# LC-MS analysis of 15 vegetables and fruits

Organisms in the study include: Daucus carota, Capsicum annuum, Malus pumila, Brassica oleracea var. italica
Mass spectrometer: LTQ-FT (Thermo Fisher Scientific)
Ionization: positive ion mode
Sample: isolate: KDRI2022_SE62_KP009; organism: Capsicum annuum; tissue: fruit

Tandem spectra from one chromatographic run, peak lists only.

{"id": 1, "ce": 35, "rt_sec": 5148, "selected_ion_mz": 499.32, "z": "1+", "mzs": [161.06,175.15,176.89,178.89,213.24,217.14,239.27,245.21,255.19,261.29,263.26,289.24,305.39,311.38,317.32,319.40,321.10,335.21,337.33,341.23,343.21,347.19,353.27,361.47,363.29,365.32,371.29,381.54,389.30,391.44,425.19,427.24,439.45,445.23,463.27,481.29], "intensities": [3.34,3.59,4.01,4.38,3.99,3.18,4.17,9.78,3.64,5.50,21.12,3.85,3.66,4.71,8.61,3.19,5.88,8.20,100.00,3.34,7.48,6.85,13.38,3.63,3.42,3.97,18.29,4.18,14.84,6.79,4.12,5.97,3.19,28.93,27.32,36.30]}

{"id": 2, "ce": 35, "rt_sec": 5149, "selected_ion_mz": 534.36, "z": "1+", "mzs": [169.15,195.94,196.62,225.50,253.34,262.83,279.19,280.71,282.39,321.24,322.16,329.01,335.25,337.35,350.22,354.14,355.08,393.52,397.73,421.57,428.14,444.40,445.13,451.20,460.52,462.33,463.22,465.44,499.20,500.59,503.24,505.90,515.91,517.16,519.21,534.48], "intensities": [12.49,7.69,5.55,4.24,8.97,7.14,13.92,9.20,17.11,7.34,10.54,17.44,9.74,14.97,7.23,17.93,100.00,23.73,14.33,16.80,14.59,6.18,8.38,14.89,16.70,7.82,11.28,4.50,32.50,9.36,11.52,14.21,28.96,63.62,6.24,20.92]}

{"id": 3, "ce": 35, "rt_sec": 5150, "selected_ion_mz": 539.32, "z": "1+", "mzs": [184.97,186.01,203.02,213.12,254.42,259.11,281.66,310.62,335.15,351.04,354.36,359.26,365.18,377.25,442.07,449.28,461.37,467.31,469.34,479.53,483.22,485.43,497.53,507.48,520.37,521.38,539.12], "intensities": [13.90,4.60,63.77,3.23,5.62,100.00,3.40,4.86,11.65,8.11,5.72,3.88,8.70,64.75,4.45,4.62,7.13,4.85,3.34,13.59,4.49,3.56,3.67,3.78,5.50,49.58,3.71]}

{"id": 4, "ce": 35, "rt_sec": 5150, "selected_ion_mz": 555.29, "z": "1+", "mzs": [203.31,217.20,219.17,248.01,265.21,267.33,273.26,281.12,287.02,351.24,363.34,365.11,367.26,368.91,372.07,386.92,411.12,419.23,425.49,449.22,451.49,465.87,467.19,468.44,470.48,472.79,474.66,476.51,509.65,510.53,513.33,518.24,524.66,537.04,538.06,551.60], "intensities": [6.58,9.72,8.64,9.16,12.27,6.30,6.27,8.54,10.96,10.37,14.00,7.20,20.95,6.88,11.36,13.04,11.39,6.70,6.56,22.02,8.90,28.25,6.29,11.43,11.91,8.27,18.15,9.20,17.59,10.66,19.10,17.91,9.88,100.00,9.62,12.50]}

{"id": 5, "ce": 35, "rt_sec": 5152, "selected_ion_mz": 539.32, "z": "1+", "mzs": [185.09,192.52,203.05,227.08,256.80,259.07,260.08,281.28,282.36,310.78,320.13,377.40,380.46,399.52,433.30,465.05,469.40,475.77,479.45,492.24,494.80,521.53,523.06], "intensities": [32.89,5.34,88.48,4.44,3.97,100.00,4.33,11.83,3.96,7.14,3.75,57.86,3.53,6.65,3.08,8.06,3.20,5.38,17.03,9.94,3.06,40.65,5.96]}

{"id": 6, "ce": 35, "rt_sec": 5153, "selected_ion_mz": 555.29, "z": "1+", "mzs": [194.93,242.93,256.33,275.03,277.38,284.09,288.94,299.67,319.17,322.97,335.18,341.36,347.28,378.52,387.13,392.35,393.21,407.32,425.09,433.25,439.36,464.65,467.21,479.27,487.20,490.98,495.24,507.94,509.58,514.45,518.30,521.42,524.19,536.62,537.63,544.38], "intensities": [14.75,17.81,11.80,17.07,12.89,13.44,27.12,13.57,15.25,12.99,15.12,12.82,11.32,16.43,17.93,12.70,11.40,23.61,15.53,43.87,17.24,49.10,46.41,11.79,30.32,14.43,17.13,22.95,59.47,30.52,42.77,19.27,46.80,100.00,72.36,13.44]}

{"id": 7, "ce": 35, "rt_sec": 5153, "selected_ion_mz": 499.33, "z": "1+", "mzs": [175.08,189.12,217.20,245.30,255.27,261.19,262.68,263.29,305.27,311.12,317.37,319.38,329.23,335.22,337.31,343.34,347.40,353.34,371.37,379.28,389.42,391.27,407.31,421.22,427.45,445.33,463.37,481.26,489.90], "intensities": [3.69,3.04,3.66,15.55,3.05,4.08,3.33,10.42,5.76,3.59,4.84,3.75,4.29,4.89,100.00,3.26,3.45,13.94,21.41,4.23,7.70,3.10,6.33,4.40,4.80,25.98,24.15,37.30,3.11]}

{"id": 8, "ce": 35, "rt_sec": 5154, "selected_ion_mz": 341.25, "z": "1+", "mzs": [120.99,135.03,149.03,173.02,187.03,231.16,245.19,247.30,305.29,323.22], "intensities": [5.03,6.52,3.03,3.23,3.08,6.40,3.16,9.91,4.92,100.00]}

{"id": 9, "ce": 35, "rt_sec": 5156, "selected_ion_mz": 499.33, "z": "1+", "mzs": [175.16,200.93,227.24,243.26,245.30,261.13,263.21,269.17,278.40,287.17,289.33,303.13,305.23,307.28,317.36,319.30,321.26,325.34,329.35,335.31,337.25,343.41,347.37,351.39,353.22,371.38,377.38,379.23,389.28,391.26,407.32,427.38,433.34,445.32,463.42,481.30], "intensities": [3.02,4.79,3.09,5.43,8.51,4.39,9.67,3.06,5.28,3.13,3.21,3.99,5.82,3.49,5.99,3.21,3.43,3.20,6.02,8.54,100.00,3.67,4.67,3.15,17.65,18.76,3.44,4.05,10.25,3.67,5.47,6.62,3.49,30.66,24.22,44.56]}

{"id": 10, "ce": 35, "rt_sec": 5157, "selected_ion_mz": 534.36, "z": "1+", "mzs": [247.07,247.79,253.29,267.06,278.21,280.19,281.40,284.36,287.01,305.10,329.26,338.56,343.35,355.20,356.14,357.73,361.38,375.29,384.82,395.29,416.45,423.69,433.18,445.44,447.25,465.79,473.20,477.37,479.36,499.44,500.44,501.30,504.03,507.32,517.37,518.40], "intensities": [13.31,8.67,8.24,11.75,75.83,8.83,15.76,26.83,34.18,8.86,31.15,12.92,17.70,46.92,47.51,16.99,17.16,13.11,25.90,11.91,10.57,24.24,8.70,12.79,21.96,21.57,12.79,28.64,7.92,30.44,100.00,7.97,13.65,11.93,81.40,8.61]}

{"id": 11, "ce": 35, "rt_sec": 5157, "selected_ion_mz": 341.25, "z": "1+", "mzs": [121.00,135.04,148.97,231.10,245.22,247.17,299.21,305.32,323.25], "intensities": [4.73,8.02,3.55,7.17,3.48,8.71,3.14,3.56,100.00]}

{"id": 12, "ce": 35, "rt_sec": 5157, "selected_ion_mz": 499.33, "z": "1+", "mzs": [171.06,183.04,201.07,203.17,244.62,245.41,246.17,258.21,262.14,263.36,264.24,296.55,298.60,306.17,318.02,321.64,330.31,334.54,336.17,337.25,338.36,353.30,354.22,362.52,365.39,366.33,372.20,378.27,390.21,392.45,396.27,408.29,446.31,464.38,481.67,482.42], "intensities": [4.80,5.17,5.19,5.09,5.86,10.93,12.43,8.45,5.02,5.68,17.88,5.33,5.56,4.68,6.17,4.80,8.29,5.92,6.64,50.39,100.00,7.65,18.25,5.06,6.45,6.96,12.38,4.60,14.61,5.47,6.10,10.16,48.58,46.34,16.31,86.82]}

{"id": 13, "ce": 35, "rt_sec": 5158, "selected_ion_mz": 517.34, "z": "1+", "mzs": [181.01,190.98,196.94,201.06,209.09,210.88,228.91,236.09,243.34,264.96,270.87,303.42,325.25,327.21,341.07,357.01,371.27,373.09,384.74,405.29,407.34,409.60,420.48,425.24,429.24,458.98,460.32,464.37,471.44,476.17,481.42,485.29,486.15,494.02,498.43,499.39], "intensities": [8.04,6.74,29.57,8.26,8.39,11.00,6.73,7.35,21.56,17.36,14.70,24.12,12.16,13.02,15.45,11.07,9.93,7.65,17.69,24.52,19.62,9.89,10.85,13.85,14.59,17.96,7.50,9.13,87.35,10.55,8.27,9.05,9.31,15.23,25.39,100.00]}

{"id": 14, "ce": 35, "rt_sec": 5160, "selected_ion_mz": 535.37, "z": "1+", "mzs": [160.95,176.05,249.23,254.95,264.27,271.19,278.15,284.26,296.25,300.87,309.35,326.01,327.50,334.29,336.65,338.37,349.04,356.22,389.03,419.68,431.06,433.56,451.23,465.09,475.45,489.22,490.71,494.69,496.35,499.22,500.32,503.32,517.31,518.01,519.00,535.25], "intensities": [13.01,14.32,16.31,17.22,54.00,9.55,68.07,12.13,27.42,9.34,22.71,22.19,11.30,7.76,14.67,14.71,13.27,26.37,9.88,20.14,16.02,9.97,18.54,8.97,9.06,9.74,30.32,11.43,9.95,14.45,100.00,18.04,84.52,23.43,7.32,17.98]}

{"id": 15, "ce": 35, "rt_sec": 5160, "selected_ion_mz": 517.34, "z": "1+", "mzs": [163.14,178.76,195.07,210.54,222.77,225.06,233.05,234.98,244.74,246.87,283.11,295.02,303.25,315.39,327.42,332.22,353.16,357.29,359.17,369.32,373.34,375.36,425.12,427.77,443.19,454.20,455.20,457.38,471.38,481.35,489.75,498.33,499.50,500.47], "intensities": [10.29,3.12,4.13,19.93,3.73,4.52,3.89,3.55,5.18,3.84,5.98,3.91,3.43,6.96,12.73,3.43,4.87,4.70,5.40,7.37,9.10,4.94,9.04,5.13,22.28,4.30,5.95,3.35,9.11,3.44,3.78,20.72,100.00,8.65]}

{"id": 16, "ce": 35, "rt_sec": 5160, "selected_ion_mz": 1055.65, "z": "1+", "mzs": [491.80,893.48,1019.60,1055.61], "intensities": [52.44,69.09,99.27,100.00]}

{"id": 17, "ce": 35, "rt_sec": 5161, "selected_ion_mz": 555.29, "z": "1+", "mzs": [182.72,239.07,264.53,274.95,298.20,308.58,309.35,313.15,316.28,321.07,327.52,375.04,378.92,393.37,400.40,409.98,410.88,415.04,417.59,418.82,431.21,438.95,441.41,466.38,471.16,472.06,482.36,492.27,507.13,518.35,520.47,524.77,537.65,538.47,539.28,547.63], "intensities": [17.47,33.89,40.23,47.78,13.64,23.07,27.78,19.32,20.70,12.54,25.37,51.07,14.62,15.37,13.98,15.15,19.87,48.24,19.19,27.08,15.15,27.78,15.23,28.54,23.29,21.01,14.77,13.00,52.78,36.67,100.00,23.50,98.78,69.38,35.67,34.20]}

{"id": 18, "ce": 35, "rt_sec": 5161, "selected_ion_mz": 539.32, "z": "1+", "mzs": [185.09,203.07,204.10,248.90,259.03,260.04,282.72,327.23,335.57,356.98,376.13,377.37,378.31,379.03,394.40,400.26,406.23,419.29,428.65,443.29,455.12,458.20,473.58,478.40,479.95,504.41,509.25,520.11,522.34,523.08], "intensities": [11.82,100.00,18.77,7.12,32.37,9.99,19.41,5.85,6.11,3.51,3.59,21.19,11.76,4.10,3.56,7.26,5.47,3.55,3.35,3.55,8.12,3.76,5.58,3.16,3.97,13.82,3.24,5.80,20.76,22.14]}

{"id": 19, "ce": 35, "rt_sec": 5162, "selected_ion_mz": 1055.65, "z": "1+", "mzs": [538.92,635.70,661.27,671.77,850.95,893.39,992.00], "intensities": [45.34,31.88,16.93,29.47,30.08,100.00,45.36]}

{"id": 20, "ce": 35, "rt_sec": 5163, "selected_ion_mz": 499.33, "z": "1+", "mzs": [160.94,171.05,175.02,201.12,243.34,245.13,246.17,263.22,264.34,287.93,290.69,304.46,306.28,316.34,318.34,326.26,330.38,335.26,336.46,337.23,338.35,348.37,354.29,366.33,372.33,380.36,390.13,392.34,396.31,407.12,408.27,428.58,446.42,451.14,464.36,482.32], "intensities": [5.98,4.31,6.12,6.84,7.38,9.11,5.55,11.03,9.45,7.14,6.50,4.43,6.61,4.34,9.43,9.42,14.58,6.69,8.71,15.53,100.00,9.01,10.85,3.83,19.91,7.10,9.34,4.10,7.64,4.58,17.93,11.31,59.23,7.38,53.66,85.06]}

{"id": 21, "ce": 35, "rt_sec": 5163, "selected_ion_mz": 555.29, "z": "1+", "mzs": [191.28,199.19,220.78,227.08,255.11,294.76,307.43,312.15,327.24,339.32,351.45,372.02,378.94,387.40,397.25,399.14,415.26,416.25,429.21,435.14,439.37,445.50,454.22,471.13,481.27,489.19,493.35,498.95,507.23,510.54,521.04,524.14,525.13,537.51,538.55,539.49], "intensities": [15.39,13.07,14.69,12.34,16.44,12.59,12.60,34.11,15.39,43.38,35.77,21.73,25.63,15.42,14.94,20.30,15.45,21.35,20.63,16.64,29.30,16.83,17.69,12.98,21.33,22.18,23.77,17.16,14.60,58.06,43.95,21.77,19.68,51.56,100.00,28.54]}

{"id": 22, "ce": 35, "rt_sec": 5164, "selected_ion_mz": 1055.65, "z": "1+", "mzs": [403.17,609.36,774.23,783.57,910.52,924.40,1019.06,1038.17], "intensities": [80.81,15.22,18.52,100.00,12.12,13.65,99.61,26.22]}

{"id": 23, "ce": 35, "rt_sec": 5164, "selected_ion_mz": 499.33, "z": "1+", "mzs": [164.09,201.08,217.32,218.98,245.25,246.22,263.21,264.26,277.22,284.38,286.19,294.12,305.49,306.27,318.41,336.38,337.40,338.37,344.33,348.27,352.35,353.41,354.34,360.22,371.31,372.35,380.37,390.46,408.24,427.20,428.37,433.44,445.91,446.55,464.43,482.18], "intensities": [5.14,5.72,5.00,8.23,10.77,12.89,8.42,17.42,5.22,5.74,6.12,4.86,7.77,8.36,5.50,12.40,35.21,100.00,7.76,9.06,5.15,14.23,23.44,6.16,8.97,25.10,14.12,19.56,14.04,5.63,10.71,5.06,20.10,32.35,53.52,82.47]}

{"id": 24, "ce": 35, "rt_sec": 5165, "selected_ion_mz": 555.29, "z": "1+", "mzs": [177.02,203.17,239.41,269.44,279.42,295.19,300.45,330.47,339.07,349.41,371.13,378.98,393.32,396.36,403.29,415.62,425.00,434.01,435.08,440.11,454.23,465.31,479.04,493.12,496.06,497.64,505.07,507.09,510.64,514.47,520.38,528.39,537.28,538.22,539.36,541.27], "intensities": [18.66,15.37,21.31,13.87,27.34,20.37,16.60,49.93,12.84,9.42,17.10,34.62,26.44,12.83,11.43,23.40,23.86,33.28,21.84,11.98,11.07,28.76,9.69,24.93,10.97,22.51,31.23,9.74,71.83,23.06,9.70,28.27,39.33,100.00,58.64,14.53]}

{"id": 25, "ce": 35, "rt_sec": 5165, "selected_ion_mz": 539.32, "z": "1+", "mzs": [156.97,175.02,184.95,203.09,204.02,259.07,260.05,261.22,266.04,273.14,280.98,289.15,294.40,298.22,315.24,361.25,371.36,373.19,377.30,378.33,386.12,419.43,420.36,475.41,477.16,480.48,481.65,491.07,494.35,495.29,496.25,504.84,509.12,511.56,522.65,523.64], "intensities": [10.23,4.38,16.25,100.00,17.50,75.54,26.44,7.32,3.59,11.77,18.81,6.11,5.43,4.66,16.49,7.80,5.31,8.28,57.03,65.82,12.72,10.38,6.98,14.56,4.38,9.47,9.22,4.17,5.36,5.64,5.43,6.63,11.90,9.43,40.77,6.96]}

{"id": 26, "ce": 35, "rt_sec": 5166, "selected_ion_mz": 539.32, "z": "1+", "mzs": [173.13,194.95,203.03,203.98,205.02,259.19,260.43,265.10,281.20,290.51,294.14,315.05,325.01,328.63,350.23,360.12,368.59,372.19,377.32,378.29,408.68,418.84,423.10,436.29,458.00,459.85,482.60,487.48,492.44,495.22,496.38,521.12,522.27,523.26,524.99,539.52], "intensities": [8.06,8.16,100.00,31.91,10.21,93.21,24.72,11.09,13.11,9.33,7.01,24.17,10.06,9.22,26.59,27.17,15.64,15.70,22.39,30.00,15.37,13.13,16.75,9.13,7.01,14.98,17.04,10.46,14.60,12.76,25.61,16.58,53.37,69.38,8.98,7.12]}

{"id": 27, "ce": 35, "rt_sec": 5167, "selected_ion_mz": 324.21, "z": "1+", "mzs": [212.01,268.14], "intensities": [3.59,100.00]}

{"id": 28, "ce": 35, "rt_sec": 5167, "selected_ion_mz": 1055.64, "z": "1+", "mzs": [453.05,715.85,739.76,754.55,995.34,1038.36], "intensities": [17.29,16.89,68.80,31.69,47.56,100.00]}

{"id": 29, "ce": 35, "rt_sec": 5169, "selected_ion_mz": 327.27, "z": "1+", "mzs": [227.93,250.22,282.24,292.07,310.18], "intensities": [4.50,8.11,6.67,5.98,100.00]}

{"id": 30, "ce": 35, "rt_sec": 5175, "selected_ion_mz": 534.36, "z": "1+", "mzs": [172.08,173.13,195.98,197.14,235.10,237.25,269.09,282.47,283.51,298.18,309.59,310.80,311.69,351.43,354.99,359.79,377.09,379.59,386.35,394.65,397.09,399.81,402.27,407.24,422.58,454.11,473.16,475.10,479.93,490.04,499.00,506.52,516.34,517.07,517.91,518.90], "intensities": [5.58,4.22,10.70,8.47,12.94,6.42,4.27,19.12,7.54,4.89,8.83,6.80,9.77,6.09,49.07,6.07,11.98,4.47,12.99,5.74,16.36,10.72,14.66,8.56,4.14,4.23,13.55,11.33,12.95,7.77,50.98,7.79,100.00,11.33,13.53,5.61]}

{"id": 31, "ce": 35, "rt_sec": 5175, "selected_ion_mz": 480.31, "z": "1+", "mzs": [308.34,339.38,419.22,462.20], "intensities": [3.01,71.53,6.92,100.00]}

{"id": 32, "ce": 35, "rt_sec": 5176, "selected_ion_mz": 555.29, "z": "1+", "mzs": [177.08,190.97,223.09,232.18,239.23,249.19,251.08,267.31,268.24,283.38,295.22,299.05,324.67,327.24,363.46,368.36,375.21,379.25,383.33,403.14,420.27,441.20,453.30,487.94,490.76,495.24,499.39,507.31,508.96,514.19,519.14,521.59,525.08,536.47,537.42,538.44], "intensities": [8.15,8.45,10.08,6.81,7.04,7.51,8.15,7.80,10.75,9.69,13.66,11.12,12.48,7.28,7.33,12.63,8.76,9.05,6.90,7.37,19.49,13.09,6.39,8.26,11.71,8.61,32.50,10.41,16.00,13.27,18.57,16.91,7.75,55.71,100.00,15.80]}

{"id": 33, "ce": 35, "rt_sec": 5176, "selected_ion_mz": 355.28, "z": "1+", "mzs": [120.98,123.11,157.03,161.03,163.13,164.97,179.11,189.11,203.05,245.21,247.40,263.24,265.14,267.07,281.09,295.11,296.32,309.26,313.80,314.46,319.39,330.86,331.91,337.27], "intensities": [3.79,3.95,3.15,5.85,3.02,3.23,4.90,8.91,3.95,32.28,4.15,77.29,8.94,14.38,16.32,4.11,3.17,4.54,82.23,27.27,8.00,3.40,24.62,100.00]}

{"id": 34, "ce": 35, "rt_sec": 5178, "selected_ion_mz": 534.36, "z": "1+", "mzs": [183.97,209.01,219.22,234.33,239.66,253.13,266.70,269.37,270.06,282.35,283.38,297.34,336.42,343.16,355.14,357.52,410.20,419.21,433.29,445.51,446.31,456.56,460.20,466.17,473.18,479.32,488.17,489.32,490.71,497.56,499.47,503.05,504.29,515.89,516.73,519.20], "intensities": [13.98,15.15,18.68,11.60,12.72,10.47,31.35,10.66,10.36,12.34,15.92,14.99,25.66,17.05,50.34,15.12,15.33,10.60,15.64,65.97,40.65,30.76,15.12,35.33,38.99,37.23,12.48,11.04,10.17,21.86,62.06,10.61,12.32,88.04,100.00,16.74]}

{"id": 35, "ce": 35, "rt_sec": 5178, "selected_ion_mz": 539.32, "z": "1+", "mzs": [184.05,184.81,203.00,208.94,226.24,253.24,258.93,267.03,281.21,286.99,303.68,313.29,325.33,331.24,356.35,377.21,381.39,387.35,395.53,396.28,407.41,419.54,435.55,448.70,451.30,455.28,459.16,481.04,492.78,503.62,509.39,511.34,515.80,519.95,521.29,522.43], "intensities": [7.21,11.19,100.00,7.97,7.88,11.79,62.60,7.98,13.27,6.59,10.30,7.76,10.21,7.33,13.39,29.61,15.78,16.08,16.38,6.96,8.53,7.14,7.97,6.40,11.57,27.22,15.04,9.16,13.61,24.29,14.43,9.09,8.65,13.29,90.33,22.85]}

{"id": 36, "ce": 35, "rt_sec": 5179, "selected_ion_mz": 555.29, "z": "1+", "mzs": [177.01,201.13,219.28,236.04,253.00,269.26,277.29,280.71,292.20,324.37,353.02,354.99,359.28,365.49,377.48,378.71,418.51,419.30,435.35,451.26,452.25,459.01,460.20,464.63,468.99,477.39,490.68,495.11,506.73,508.43,511.69,519.41,523.38,536.39,537.35,543.21], "intensities": [9.08,4.27,6.34,4.84,4.69,5.58,5.77,4.46,5.35,9.29,9.35,7.08,11.72,11.58,4.47,9.04,5.05,4.83,9.48,10.44,5.60,6.71,8.97,8.37,6.62,7.67,4.29,7.54,6.70,5.41,7.97,12.00,15.88,100.00,44.73,5.53]}

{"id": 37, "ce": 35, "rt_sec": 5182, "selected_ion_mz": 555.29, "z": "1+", "mzs": [181.21,185.05,216.82,257.04,285.22,293.05,325.51,332.26,339.05,341.44,349.52,356.41,367.46,383.05,398.36,409.83,415.57,421.43,434.51,436.98,443.47,455.17,468.06,469.16,471.13,488.16,491.18,495.43,498.30,505.94,509.24,514.07,519.24,536.11,537.34,546.33], "intensities": [6.57,9.52,12.63,8.69,10.25,10.69,8.34,7.24,13.00,13.27,41.50,10.82,7.23,31.64,15.06,16.71,8.55,18.97,7.24,7.43,16.10,17.16,17.15,7.24,7.31,7.18,15.56,23.61,14.65,6.87,36.23,20.96,23.74,22.14,100.00,18.98]}

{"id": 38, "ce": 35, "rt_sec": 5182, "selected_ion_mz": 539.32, "mzs": [176.98,181.00,203.00,233.01,251.49,259.08,279.21,281.46,282.40,285.28,286.97,289.03,322.98,325.22,351.53,359.30,375.43,377.42,378.40,387.42,389.47,395.26,405.07,409.49,412.22,423.22,437.52,439.40,457.20,465.40,467.23,475.40,479.42,511.14,521.01,521.82], "intensities": [8.17,16.28,45.41,9.09,10.13,59.67,10.13,8.83,41.24,18.74,8.00,10.99,14.64,6.60,19.19,10.49,11.92,31.76,7.29,7.30,10.49,11.39,18.66,31.23,16.65,22.35,14.97,8.86,9.18,15.65,7.67,14.55,28.71,8.03,100.00,18.80]}

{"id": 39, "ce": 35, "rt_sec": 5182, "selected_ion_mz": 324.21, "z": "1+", "mzs": [212.11,268.10], "intensities": [3.64,100.00]}

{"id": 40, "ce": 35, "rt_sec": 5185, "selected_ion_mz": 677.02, "mzs": [204.91,223.04,283.40,309.04,327.26,351.04,358.50,371.90,380.53,385.03,395.22,401.34,413.37,417.17,434.28,456.11,457.55,469.40,477.12,505.14,521.41,522.76,529.24,551.36,603.71,613.46,619.47,624.31,629.37,640.05,645.03,649.37,654.53,657.88,658.54,659.46], "intensities": [17.77,27.34,16.65,16.98,19.74,39.11,46.97,18.21,24.38,46.29,17.16,23.45,78.52,21.73,22.78,53.81,39.11,16.04,20.92,34.52,25.71,16.24,51.17,43.80,28.91,26.03,16.99,34.23,21.90,15.12,49.58,26.49,73.44,29.86,100.00,63.96]}
